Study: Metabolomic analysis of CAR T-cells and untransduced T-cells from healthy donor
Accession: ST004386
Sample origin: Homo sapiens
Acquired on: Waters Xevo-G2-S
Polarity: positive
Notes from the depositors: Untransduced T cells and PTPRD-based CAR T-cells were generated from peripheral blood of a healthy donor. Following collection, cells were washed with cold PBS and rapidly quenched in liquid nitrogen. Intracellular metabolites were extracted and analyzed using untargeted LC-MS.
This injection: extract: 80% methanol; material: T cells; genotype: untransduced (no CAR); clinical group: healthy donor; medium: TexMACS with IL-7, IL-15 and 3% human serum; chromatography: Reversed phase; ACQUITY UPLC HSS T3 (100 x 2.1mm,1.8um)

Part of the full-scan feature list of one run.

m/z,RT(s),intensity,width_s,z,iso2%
709.508,993,2.1e5,5,1,-
670.431,993,1.4e5,3,-,-
714.462,993,1.2e5,3,-,-
626.401,993,1.1e5,4,-,-
758.493,993,9.3e4,3,-,-
529.366,993,8.7e4,6,-,-
507.345,993,8.1e4,4,2,-
582.372,993,7.7e4,4,-,-
841.596,993,6.3e4,13,-,-
754.539,993,5.6e4,5,-,-
991.699,993,5.6e4,4,-,-
526.879,993,5.2e4,5,-,-
504.865,993,5.1e4,4,-,-
529.860,993,4.4e4,5,-,-
1035.729,993,4.3e4,4,-,-
986.742,993,4.0e4,4,-,-
1030.767,993,3.0e4,4,-,-
409.311,993,2.7e4,5,-,-
424.398,994,1.9e5,9,1,-
445.328,994,9.2e4,8,-,-
551.375,994,7.5e4,3,2,-
802.520,994,6.0e4,4,-,-
548.895,994,5.0e4,5,-,-
885.625,994,4.7e4,12,1,-
798.570,994,3.8e4,5,-,-
570.909,994,3.8e4,5,-,-
573.890,994,3.6e4,4,-,-
465.210,994,3.6e4,63,-,-
929.655,994,3.4e4,12,-,-
259.225,994,3.2e4,3,-,-
535.370,994,3.0e4,11,-,-
429.560,994,2.9e4,4,-,-
443.255,995,1.9e5,4,-,-
235.224,995,1.0e5,5,-,-
348.316,995,5.3e4,6,-,-
217.212,995,2.9e4,4,-,-
263.258,996,2.4e5,4,-,-
245.246,996,7.6e4,4,-,-
451.400,996,5.6e4,10,-,-
159.621,996,4.4e4,4,-,-
485.348,997,1.6e5,4,-,-
327.257,997,1.4e5,5,1,-
469.430,997,1.4e5,9,1,-
590.647,997,8.3e4,5,-,-
592.591,997,8.2e4,4,-,-
427.426,997,7.2e4,21,-,-
299.296,997,4.9e4,14,1,-
887.753,997,4.4e4,17,1,-
397.288,997,3.6e4,4,-,-
113.080,997,2.9e4,135,-,-
529.377,998,2.1e5,5,-,-
392.343,998,2.0e5,7,-,-
519.417,998,5.5e4,9,-,-
514.464,998,3.3e4,8,-,-
661.468,999,1.8e5,7,-,-
705.500,999,1.2e5,4,-,-
497.388,999,1.1e5,5,-,-
749.529,999,6.6e4,4,1,-
637.446,999,3.4e4,9,-,-
558.492,999,3.2e4,8,-,-
539.462,1000,3.0e4,9,-,-
460.322,1001,1.4e5,4,1,-
429.289,1001,5.3e4,20,-,-
357.317,1001,4.6e4,10,-,-
369.290,1002,2.3e5,12,1,-
364.369,1002,1.4e5,4,-,-
325.261,1002,1.2e5,12,1,-
357.269,1002,1.0e5,5,-,-
585.449,1002,9.1e4,4,-,-
333.326,1002,7.9e4,26,1,-
480.426,1002,7.0e4,8,-,-
716.481,1002,5.9e4,9,2,-
436.398,1002,5.0e4,10,-,-
672.450,1002,3.9e4,6,2,-
481.438,1002,3.4e4,16,-,-
628.418,1002,2.8e4,19,2,-
355.180,1003,5.6e4,51,-,-
760.510,1003,5.6e4,9,2,-
739.001,1003,5.3e4,9,-,-
783.030,1003,4.9e4,10,-,-
452.394,1003,4.7e4,4,-,-
465.268,1003,4.6e4,54,-,-
524.461,1003,4.0e4,9,-,-
657.522,1003,3.7e4,6,-,-
837.615,1003,3.7e4,5,-,-
827.058,1003,3.7e4,9,-,-
568.488,1003,3.3e4,7,-,-
650.941,1003,2.9e4,12,-,-
623.443,1003,2.8e4,8,-,-
589.441,1004,2.6e5,11,1,-
633.471,1004,1.7e5,11,1,-
677.501,1004,1.2e5,16,-,-
611.357,1004,1.2e5,3,-,-
967.639,1004,1.1e5,3,-,-
548.409,1004,1.0e5,11,-,-
721.530,1004,9.2e4,19,1,-
804.540,1004,4.4e4,8,2,-
417.366,1004,4.1e4,4,-,-
416.314,1004,3.7e4,22,-,-
848.570,1004,3.2e4,10,2,-
612.515,1004,2.9e4,5,-,-
390.307,1005,1.8e5,5,1,-
344.343,1005,1.3e5,5,-,-
694.463,1005,1.1e5,8,2,-
366.327,1005,1.0e5,4,-,-
652.467,1005,9.6e4,4,-,-
401.299,1005,9.3e4,4,-,-
650.432,1005,8.8e4,5,1,-
354.363,1005,6.0e4,5,-,-
380.367,1005,6.0e4,4,-,-
765.558,1005,5.6e4,17,-,-
809.587,1005,3.6e4,14,-,-
606.406,1005,2.9e4,9,-,-
638.661,1006,1.6e5,3,1,-
699.417,1006,1.3e5,4,-,-
743.446,1006,1.2e5,3,-,-
738.494,1006,1.1e5,7,1,-
782.527,1006,8.4e4,10,1,-
335.321,1006,8.1e4,5,-,-
487.271,1006,4.6e4,48,1,-
766.542,1006,4.0e4,4,-,-
909.696,1006,2.8e4,5,-,-
424.398,1007,2.3e5,5,-,-
407.368,1007,2.1e5,5,-,-
421.385,1007,1.4e5,35,-,-
504.378,1007,1.0e5,10,-,-
445.325,1007,9.2e4,6,-,-
787.475,1007,8.6e4,4,-,-
826.558,1007,5.1e4,10,1,-
411.205,1007,3.7e4,8,-,-
529.379,1008,1.6e5,3,-,-
485.347,1008,1.5e5,4,-,-
573.408,1008,1.1e5,4,-,-
467.341,1008,5.4e4,9,2,-
911.701,1008,5.3e4,10,1,-
433.194,1008,5.1e4,10,-,-
387.169,1008,4.4e4,45,-,-
549.399,1008,3.9e4,7,-,-
661.473,1008,3.9e4,6,-,-
451.398,1009,1.8e5,4,-,-
489.357,1009,1.7e5,5,-,-
441.324,1009,1.6e5,12,1,-
465.416,1009,1.3e5,39,-,-
620.409,1009,1.2e5,3,-,-
397.288,1009,1.2e5,4,-,-
443.255,1009,9.8e4,4,-,-
841.602,1009,7.3e4,6,-,-
227.218,1009,5.8e4,4,-,-
495.428,1010,1.8e5,7,-,-
509.446,1010,1.2e5,14,-,-
681.491,1010,4.0e4,11,-,-
593.430,1010,3.3e4,9,-,-
769.546,1010,3.0e4,9,-,-
668.674,1011,2.5e5,4,1,-
539.458,1011,1.4e5,4,-,-
643.569,1011,6.1e4,20,-,-
380.305,1011,5.1e4,6,-,-
608.657,1011,5.0e4,6,-,-
637.458,1011,4.8e4,10,-,-
731.636,1011,4.6e4,20,-,-
906.746,1011,4.6e4,21,1,-
464.350,1012,1.5e5,5,-,-
583.488,1012,1.2e5,4,-,-
300.313,1012,8.9e4,4,-,-
486.340,1012,5.8e4,4,-,-
725.517,1012,3.3e4,12,-,-
672.575,1013,2.1e5,5,1,-
577.463,1013,7.8e4,10,-,-
678.494,1013,6.9e4,5,-,-
367.219,1013,6.4e4,4,-,-
618.681,1013,6.3e4,4,-,-
439.185,1013,4.9e4,86,-,-
667.482,1013,4.3e4,9,-,-
716.604,1014,1.7e5,6,1,-
469.364,1014,3.8e4,19,-,-
797.576,1015,2.6e5,6,-,-
424.304,1015,2.2e5,5,2,-
841.603,1015,2.1e5,4,1,-
256.283,1015,1.9e5,4,-,-
682.420,1015,1.6e5,4,-,-
402.291,1015,1.5e5,4,-,-
811.582,1015,1.5e5,31,-,-
804.664,1015,1.3e5,5,-,-
431.314,1015,1.3e5,27,2,-
636.467,1015,1.3e5,20,-,-
409.299,1015,9.8e4,28,2,-
441.333,1015,8.5e4,10,-,-
421.827,1015,8.3e4,5,-,-
453.830,1015,6.4e4,30,-,-
717.618,1015,4.5e4,8,-,-
369.381,1015,2.9e4,5,-,-
465.856,1016,2.0e5,5,-,-
908.726,1016,2.0e5,5,1,-
834.683,1016,1.9e5,27,-,-
885.632,1016,1.8e5,4,1,-
666.484,1016,1.8e5,10,-,-
675.316,1016,1.7e5,4,-,-
654.385,1016,1.5e5,4,-,-
443.841,1016,1.4e5,4,-,-
848.691,1016,1.2e5,6,1,-
